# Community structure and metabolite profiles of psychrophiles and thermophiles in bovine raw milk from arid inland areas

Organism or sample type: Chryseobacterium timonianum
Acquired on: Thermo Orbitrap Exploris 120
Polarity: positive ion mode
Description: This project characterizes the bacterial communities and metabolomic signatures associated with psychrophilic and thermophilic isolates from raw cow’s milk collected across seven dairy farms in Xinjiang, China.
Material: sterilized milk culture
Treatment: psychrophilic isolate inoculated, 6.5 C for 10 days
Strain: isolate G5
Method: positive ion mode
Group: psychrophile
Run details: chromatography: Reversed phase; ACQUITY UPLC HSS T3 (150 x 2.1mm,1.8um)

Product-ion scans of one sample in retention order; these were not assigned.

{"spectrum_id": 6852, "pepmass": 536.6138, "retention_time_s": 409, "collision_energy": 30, "mass_to_charge": [73.047, 91.058, 149.045, 167.056, 281.051, 281.296, 282.280, 284.331, 299.062, 300.064, 344.977, 359.030, 415.038, 536.613], "relInt": [1, 1, 2, 2, 2, 1, 4, 1, 6, 1, 2, 1, 1, 100]}

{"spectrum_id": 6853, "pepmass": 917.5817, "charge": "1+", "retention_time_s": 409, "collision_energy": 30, "mass_to_charge": [317.209, 318.213, 503.245, 551.266, 552.274, 565.245, 579.261, 580.266, 606.248, 607.256, 635.466, 636.469, 637.473, 639.282], "relInt": [59, 35, 29, 54, 54, 61, 83, 30, 21, 44, 42, 100, 36, 54]}

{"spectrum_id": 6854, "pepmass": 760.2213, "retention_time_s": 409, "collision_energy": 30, "mass_to_charge": [86.097, 91.058, 149.045, 167.055, 184.074, 185.077, 225.044, 281.051, 299.063, 300.063, 301.060, 359.029, 360.030, 361.027], "relInt": [6, 4, 8, 4, 100, 10, 5, 4, 13, 7, 4, 9, 5, 5]}

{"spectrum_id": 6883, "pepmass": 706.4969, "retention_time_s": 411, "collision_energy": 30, "mass_to_charge": [95.086, 164.094, 184.074, 439.204, 495.267, 496.270, 551.329, 552.333, 607.392, 608.396], "relInt": [3, 4, 15, 17, 100, 17, 58, 12, 14, 4]}

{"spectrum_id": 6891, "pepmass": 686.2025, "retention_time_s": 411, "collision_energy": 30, "mass_to_charge": [73.047, 91.058, 149.045, 221.085, 225.043, 239.095, 285.010, 341.018, 342.018, 343.016, 355.070, 359.029, 360.030, 361.027], "relInt": [100, 31, 41, 35, 36, 41, 35, 33, 28, 26, 25, 93, 75, 72]}

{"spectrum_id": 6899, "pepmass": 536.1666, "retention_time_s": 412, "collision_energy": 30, "mass_to_charge": [73.047, 91.057, 149.045, 167.056, 223.064, 239.095, 281.051, 282.280, 299.062, 300.062, 322.077, 344.977, 359.030, 415.036], "relInt": [16, 8, 34, 22, 10, 10, 29, 21, 100, 20, 9, 24, 13, 19]}

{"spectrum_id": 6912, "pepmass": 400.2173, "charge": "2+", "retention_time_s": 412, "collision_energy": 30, "mass_to_charge": [116.072, 147.117, 161.133, 175.016, 184.074, 264.270, 352.681, 473.156, 491.164, 492.168, 514.181, 547.229, 548.231, 588.257], "relInt": [14, 100, 14, 24, 60, 33, 22, 17, 48, 16, 17, 58, 18, 40]}

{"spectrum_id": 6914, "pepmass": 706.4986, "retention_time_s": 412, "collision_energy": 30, "mass_to_charge": [164.093, 184.074, 439.205, 495.267, 496.269, 551.329, 552.333, 607.392], "relInt": [4, 11, 18, 100, 18, 60, 12, 15]}

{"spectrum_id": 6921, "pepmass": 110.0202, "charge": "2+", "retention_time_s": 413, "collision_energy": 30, "mass_to_charge": [77.999, 86.506, 87.004, 87.505, 88.004, 89.507, 90.008, 98.512, 99.013, 99.512, 110.020, 113.964, 131.974, 154.990], "relInt": [63, 4, 100, 5, 4, 54, 4, 60, 5, 5, 33, 35, 12, 6]}

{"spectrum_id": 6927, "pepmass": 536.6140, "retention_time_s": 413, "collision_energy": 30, "mass_to_charge": [73.047, 91.058, 149.045, 167.056, 281.052, 281.295, 282.279, 299.062, 300.064, 344.977, 359.028, 415.037, 536.613], "relInt": [1, 1, 2, 2, 2, 1, 4, 6, 1, 2, 1, 1, 100]}

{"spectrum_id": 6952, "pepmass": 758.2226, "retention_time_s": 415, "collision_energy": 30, "mass_to_charge": [91.058, 149.045, 167.056, 184.074, 221.085, 225.043, 239.096, 281.051, 299.063, 341.019, 344.977, 355.071, 359.030, 415.038], "relInt": [7, 17, 11, 100, 9, 11, 10, 13, 39, 7, 11, 9, 27, 10]}

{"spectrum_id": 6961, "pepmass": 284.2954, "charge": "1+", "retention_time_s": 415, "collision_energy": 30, "mass_to_charge": [116.107, 284.295], "relInt": [1, 100]}

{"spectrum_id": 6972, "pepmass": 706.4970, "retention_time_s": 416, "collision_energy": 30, "mass_to_charge": [164.094, 184.074, 439.205, 495.267, 496.270, 551.329, 552.331, 607.392, 608.397], "relInt": [3, 9, 17, 100, 18, 56, 11, 14, 3]}

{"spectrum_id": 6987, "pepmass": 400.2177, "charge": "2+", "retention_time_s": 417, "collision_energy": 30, "mass_to_charge": [91.054, 147.117, 148.121, 184.074, 264.270, 352.681, 473.156, 491.164, 492.173, 514.181, 547.230, 548.231, 588.259, 589.258], "relInt": [14, 100, 16, 57, 27, 18, 26, 52, 15, 16, 88, 19, 49, 21]}

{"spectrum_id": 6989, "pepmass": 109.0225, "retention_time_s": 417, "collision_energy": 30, "mass_to_charge": [42.034, 77.001, 77.999, 86.007, 87.004, 109.023], "relInt": [27, 7, 57, 9, 100, 3]}

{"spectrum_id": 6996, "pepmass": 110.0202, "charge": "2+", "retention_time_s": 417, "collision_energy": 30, "mass_to_charge": [77.999, 86.506, 87.004, 87.506, 88.004, 89.507, 90.008, 98.512, 99.014, 99.512, 110.020, 113.964, 131.974, 154.991], "relInt": [60, 4, 100, 5, 5, 54, 4, 58, 5, 6, 34, 34, 12, 5]}

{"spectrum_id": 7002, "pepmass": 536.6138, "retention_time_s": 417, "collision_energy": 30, "mass_to_charge": [73.047, 91.058, 149.045, 167.056, 281.051, 281.295, 282.280, 284.332, 299.062, 300.062, 344.977, 359.030, 415.038, 536.614], "relInt": [1, 1, 1, 2, 1, 1, 3, 1, 5, 1, 1, 1, 1, 100]}

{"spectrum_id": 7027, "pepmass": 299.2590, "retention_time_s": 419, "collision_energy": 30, "mass_to_charge": [57.070], "relInt": [100]}

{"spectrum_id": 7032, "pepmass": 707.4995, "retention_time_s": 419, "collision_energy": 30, "mass_to_charge": [439.204, 495.267, 496.270, 551.330, 552.332, 607.392], "relInt": [15, 100, 10, 63, 6, 19]}

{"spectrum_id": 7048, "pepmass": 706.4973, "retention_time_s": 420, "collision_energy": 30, "mass_to_charge": [184.074, 439.205, 495.266, 496.270, 551.329, 552.333, 607.392, 608.390], "relInt": [5, 17, 100, 17, 58, 11, 13, 3]}

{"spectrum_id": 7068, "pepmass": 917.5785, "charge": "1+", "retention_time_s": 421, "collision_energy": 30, "mass_to_charge": [317.209, 318.212, 503.245, 551.266, 552.273, 565.246, 579.261, 580.266, 606.248, 607.256, 635.466, 636.469, 637.472, 639.283], "relInt": [59, 35, 30, 55, 54, 63, 87, 31, 21, 49, 44, 100, 33, 53]}

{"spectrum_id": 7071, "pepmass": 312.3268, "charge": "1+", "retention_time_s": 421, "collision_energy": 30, "mass_to_charge": [312.231, 312.327], "relInt": [1, 100]}

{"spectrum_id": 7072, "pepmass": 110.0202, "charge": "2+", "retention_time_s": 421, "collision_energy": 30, "mass_to_charge": [77.999, 86.007, 87.004, 87.506, 88.004, 89.507, 90.008, 98.512, 99.014, 99.512, 110.020, 113.964, 131.974, 154.991], "relInt": [60, 4, 100, 5, 4, 54, 4, 60, 5, 5, 36, 34, 12, 6]}

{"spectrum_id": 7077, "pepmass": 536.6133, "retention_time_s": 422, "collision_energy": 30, "mass_to_charge": [149.045, 167.056, 281.051, 281.296, 282.280, 299.063, 300.064, 344.978, 359.031, 415.039, 536.613], "relInt": [1, 1, 1, 1, 3, 4, 1, 1, 1, 1, 100]}

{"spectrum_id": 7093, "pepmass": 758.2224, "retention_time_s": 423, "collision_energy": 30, "mass_to_charge": [149.045, 167.056, 184.074, 221.085, 225.044, 239.095, 281.051, 285.010, 299.062, 341.019, 344.977, 355.071, 359.029, 415.038], "relInt": [19, 14, 100, 12, 15, 14, 15, 9, 49, 10, 12, 11, 34, 12]}

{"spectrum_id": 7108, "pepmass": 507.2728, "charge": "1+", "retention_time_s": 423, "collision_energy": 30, "mass_to_charge": [56.365, 56.476, 359.184, 507.269], "relInt": [5, 1, 2, 100]}

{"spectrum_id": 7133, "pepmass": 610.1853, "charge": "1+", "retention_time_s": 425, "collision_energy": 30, "mass_to_charge": [73.047, 91.057, 149.045, 221.085, 239.096, 285.010, 299.062, 355.071, 356.071, 418.996, 531.240, 532.242, 559.234, 591.261], "relInt": [55, 27, 21, 31, 37, 76, 43, 100, 19, 16, 27, 16, 21, 23]}

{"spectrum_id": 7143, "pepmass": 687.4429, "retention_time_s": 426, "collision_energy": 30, "mass_to_charge": [73.047, 91.058, 114.074, 149.045, 221.084, 225.043, 239.096, 343.017, 357.068, 359.028, 360.030, 361.027, 362.028, 687.444], "relInt": [10, 4, 3, 4, 3, 4, 3, 3, 3, 5, 8, 12, 7, 100]}

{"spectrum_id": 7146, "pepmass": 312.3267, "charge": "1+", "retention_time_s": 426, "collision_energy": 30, "mass_to_charge": [116.107, 312.327], "relInt": [1, 100]}

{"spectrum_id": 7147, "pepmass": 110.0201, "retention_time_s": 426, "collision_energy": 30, "mass_to_charge": [42.034, 68.993, 77.999, 86.006, 87.004, 88.004, 90.008, 99.014, 110.020], "relInt": [28, 3, 59, 3, 100, 6, 4, 4, 32]}

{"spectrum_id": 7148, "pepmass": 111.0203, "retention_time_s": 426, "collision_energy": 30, "mass_to_charge": [42.034, 68.993, 77.999, 87.004, 88.004, 89.002, 90.008, 99.013, 111.020], "relInt": [31, 4, 56, 100, 14, 3, 6, 8, 7]}

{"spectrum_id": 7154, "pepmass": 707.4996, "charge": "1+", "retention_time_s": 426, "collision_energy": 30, "mass_to_charge": [439.204, 495.267, 496.270, 551.329, 552.333, 607.392], "relInt": [16, 100, 9, 63, 6, 17]}

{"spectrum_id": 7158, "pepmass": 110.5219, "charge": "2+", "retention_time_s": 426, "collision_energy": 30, "mass_to_charge": [68.993, 77.999, 87.004, 87.505, 88.004, 89.507, 90.008, 98.512, 99.013, 99.512, 110.522, 113.964, 131.974, 154.990], "relInt": [4, 55, 100, 6, 8, 51, 5, 58, 5, 7, 4, 32, 12, 6]}

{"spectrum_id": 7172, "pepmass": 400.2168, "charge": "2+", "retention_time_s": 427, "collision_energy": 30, "mass_to_charge": [147.117, 148.121, 161.133, 184.073, 264.270, 352.681, 473.155, 491.165, 492.169, 514.181, 547.228, 548.230, 588.257, 611.270], "relInt": [100, 14, 12, 31, 24, 15, 15, 46, 17, 16, 67, 23, 56, 18]}

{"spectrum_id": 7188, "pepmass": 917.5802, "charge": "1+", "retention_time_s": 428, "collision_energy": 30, "mass_to_charge": [317.209, 318.212, 503.245, 551.266, 552.273, 565.245, 579.261, 580.266, 606.247, 607.256, 635.466, 636.469, 637.472, 639.282], "relInt": [55, 29, 21, 41, 40, 49, 67, 25, 16, 39, 38, 100, 30, 42]}

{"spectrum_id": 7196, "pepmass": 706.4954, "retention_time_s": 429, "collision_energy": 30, "mass_to_charge": [184.073, 439.204, 495.266, 496.270, 551.329, 552.333, 607.392, 608.395], "relInt": [3, 15, 100, 17, 57, 12, 14, 4]}

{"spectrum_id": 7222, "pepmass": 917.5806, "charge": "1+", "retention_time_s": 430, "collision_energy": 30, "mass_to_charge": [503.246, 551.266, 552.272, 553.277, 565.246, 566.249, 579.261, 580.265, 607.255, 608.259, 636.469, 637.474, 639.282, 640.286], "relInt": [45, 61, 84, 38, 79, 42, 100, 83, 64, 40, 41, 57, 56, 44]}

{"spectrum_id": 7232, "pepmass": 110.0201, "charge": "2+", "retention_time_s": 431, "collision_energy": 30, "mass_to_charge": [77.999, 86.007, 87.004, 87.506, 88.004, 89.507, 90.008, 98.512, 99.014, 99.512, 110.020, 113.964, 131.974, 154.991], "relInt": [62, 4, 100, 7, 5, 59, 5, 57, 5, 6, 39, 32, 12, 7]}

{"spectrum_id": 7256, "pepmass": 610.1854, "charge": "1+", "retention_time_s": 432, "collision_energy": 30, "mass_to_charge": [73.047, 91.058, 114.074, 149.045, 221.085, 239.096, 285.010, 299.062, 355.071, 356.072, 418.996, 531.240, 559.235, 591.262], "relInt": [48, 31, 21, 18, 27, 42, 73, 43, 100, 22, 19, 30, 19, 23]}

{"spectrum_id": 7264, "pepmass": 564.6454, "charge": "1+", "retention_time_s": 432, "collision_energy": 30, "mass_to_charge": [95.086, 281.298, 282.280, 309.327, 310.312, 564.645], "relInt": [1, 1, 4, 1, 5, 100]}

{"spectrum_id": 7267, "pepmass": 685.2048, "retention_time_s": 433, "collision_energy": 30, "mass_to_charge": [73.047, 91.058, 149.045, 221.085, 225.044, 239.096, 285.010, 299.062, 341.018, 342.018, 355.071, 359.029, 360.030, 361.027], "relInt": [78, 22, 39, 34, 39, 26, 32, 20, 41, 18, 31, 100, 46, 19]}

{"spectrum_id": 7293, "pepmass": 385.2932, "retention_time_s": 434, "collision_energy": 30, "mass_to_charge": [55.054, 57.070, 69.070, 71.086, 76.886, 97.102, 165.090, 184.074, 264.270, 385.293], "relInt": [1, 2, 2, 1, 1, 1, 1, 3, 2, 100]}

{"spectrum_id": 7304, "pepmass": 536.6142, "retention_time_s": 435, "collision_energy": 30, "mass_to_charge": [73.047, 109.102, 149.046, 167.055, 264.270, 281.053, 282.280, 284.331, 299.063, 344.977, 415.036, 536.614], "relInt": [1, 1, 1, 1, 1, 1, 2, 1, 3, 1, 1, 100]}

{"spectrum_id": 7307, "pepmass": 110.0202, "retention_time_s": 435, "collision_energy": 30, "mass_to_charge": [42.034, 77.999, 86.007, 87.004, 88.004, 90.008, 96.010, 99.014, 110.020], "relInt": [28, 58, 3, 100, 5, 5, 3, 4, 35]}

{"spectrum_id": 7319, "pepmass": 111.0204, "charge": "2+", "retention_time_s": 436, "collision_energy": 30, "mass_to_charge": [77.999, 78.500, 87.004, 87.505, 88.004, 89.507, 90.008, 98.512, 99.013, 99.512, 111.020, 113.964, 131.974, 154.990], "relInt": [56, 5, 100, 10, 15, 64, 7, 61, 9, 18, 12, 36, 13, 9]}

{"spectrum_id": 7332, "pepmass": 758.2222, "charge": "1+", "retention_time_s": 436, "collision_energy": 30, "mass_to_charge": [149.045, 167.056, 184.074, 221.085, 225.043, 239.095, 281.052, 285.010, 299.062, 341.018, 344.977, 355.071, 359.029, 415.037], "relInt": [47, 30, 86, 22, 31, 32, 32, 19, 100, 20, 26, 20, 74, 27]}

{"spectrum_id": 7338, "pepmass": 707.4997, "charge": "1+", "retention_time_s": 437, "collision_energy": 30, "mass_to_charge": [439.204, 495.267, 496.270, 551.329, 552.333, 607.392], "relInt": [15, 100, 12, 63, 7, 19]}

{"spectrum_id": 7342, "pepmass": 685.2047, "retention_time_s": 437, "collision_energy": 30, "mass_to_charge": [73.047, 91.058, 149.045, 221.085, 225.043, 239.095, 285.011, 299.062, 341.018, 342.019, 355.071, 359.029, 360.030, 361.029], "relInt": [85, 20, 42, 34, 36, 26, 32, 19, 42, 22, 36, 100, 49, 20]}

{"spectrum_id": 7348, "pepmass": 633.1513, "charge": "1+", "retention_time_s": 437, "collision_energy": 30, "mass_to_charge": [208.914, 264.268, 287.008, 357.069, 462.418, 538.227, 633.152], "relInt": [2, 2, 3, 3, 2, 2, 100]}

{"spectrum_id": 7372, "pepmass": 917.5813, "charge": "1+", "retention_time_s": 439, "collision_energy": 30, "mass_to_charge": [317.210, 318.213, 503.245, 551.267, 552.274, 565.246, 579.261, 580.266, 606.248, 607.256, 635.466, 636.469, 637.473, 639.282], "relInt": [59, 34, 32, 52, 52, 67, 89, 36, 22, 50, 42, 100, 38, 58]}

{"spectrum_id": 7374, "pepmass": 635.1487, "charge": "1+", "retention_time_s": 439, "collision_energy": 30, "mass_to_charge": [81.070, 89.060, 99.031, 128.086, 145.061, 315.314, 544.212, 575.329, 583.563, 635.149], "relInt": [3, 4, 3, 2, 4, 3, 3, 5, 2, 100]}

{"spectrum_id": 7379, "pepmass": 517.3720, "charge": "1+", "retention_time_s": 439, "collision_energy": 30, "mass_to_charge": [516.519, 517.168, 517.372, 517.527], "relInt": [3, 1, 100, 2]}

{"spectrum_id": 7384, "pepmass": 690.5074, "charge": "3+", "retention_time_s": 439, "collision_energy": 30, "mass_to_charge": [150.078, 155.010, 239.239, 263.237, 361.025, 362.023, 549.490, 575.505, 576.508], "relInt": [6, 4, 4, 5, 3, 3, 4, 100, 23]}

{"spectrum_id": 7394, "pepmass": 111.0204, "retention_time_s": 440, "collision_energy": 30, "mass_to_charge": [42.034, 68.993, 77.999, 87.004, 88.004, 89.002, 90.008, 97.010, 99.014, 111.020], "relInt": [28, 3, 51, 100, 17, 4, 5, 3, 8, 9]}

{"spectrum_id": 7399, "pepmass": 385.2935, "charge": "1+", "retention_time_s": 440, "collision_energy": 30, "mass_to_charge": [57.070, 69.070, 71.086, 97.101, 122.096, 184.074, 264.269, 385.293], "relInt": [1, 1, 1, 1, 1, 1, 1, 100]}

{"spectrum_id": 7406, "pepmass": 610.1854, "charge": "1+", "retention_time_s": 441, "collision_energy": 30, "mass_to_charge": [73.047, 91.057, 114.074, 149.045, 221.085, 239.095, 285.010, 299.062, 355.071, 356.071, 418.996, 531.240, 559.235, 591.261], "relInt": [52, 29, 18, 22, 27, 40, 76, 44, 100, 18, 19, 25, 19, 24]}

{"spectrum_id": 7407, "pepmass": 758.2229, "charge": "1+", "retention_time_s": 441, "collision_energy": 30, "mass_to_charge": [149.045, 167.056, 184.074, 221.085, 225.043, 239.095, 281.051, 285.010, 299.062, 341.019, 344.977, 355.071, 359.029, 415.038], "relInt": [45, 31, 68, 26, 30, 30, 32, 21, 100, 19, 29, 23, 73, 25]}

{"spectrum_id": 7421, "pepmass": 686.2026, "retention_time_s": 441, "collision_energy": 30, "mass_to_charge": [73.047, 149.045, 221.085, 225.043, 239.095, 285.012, 341.018, 342.020, 343.017, 355.071, 357.069, 359.029, 360.030, 361.027], "relInt": [100, 38, 29, 38, 27, 31, 39, 34, 24, 26, 24, 78, 67, 59]}

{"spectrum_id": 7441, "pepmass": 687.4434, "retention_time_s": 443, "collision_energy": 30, "mass_to_charge": [73.047, 91.057, 149.045, 221.085, 225.042, 239.097, 343.016, 357.069, 359.026, 360.030, 361.027, 362.027, 588.436, 687.442], "relInt": [8, 3, 3, 2, 3, 2, 3, 3, 4, 5, 8, 4, 3, 100]}

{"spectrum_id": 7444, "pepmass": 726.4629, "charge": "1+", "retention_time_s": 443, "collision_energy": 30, "mass_to_charge": [81.070, 165.093, 299.064, 334.166, 335.167, 376.195, 412.999, 532.187, 588.536, 648.731, 685.448], "relInt": [17, 15, 14, 17, 100, 23, 15, 13, 14, 14, 18]}
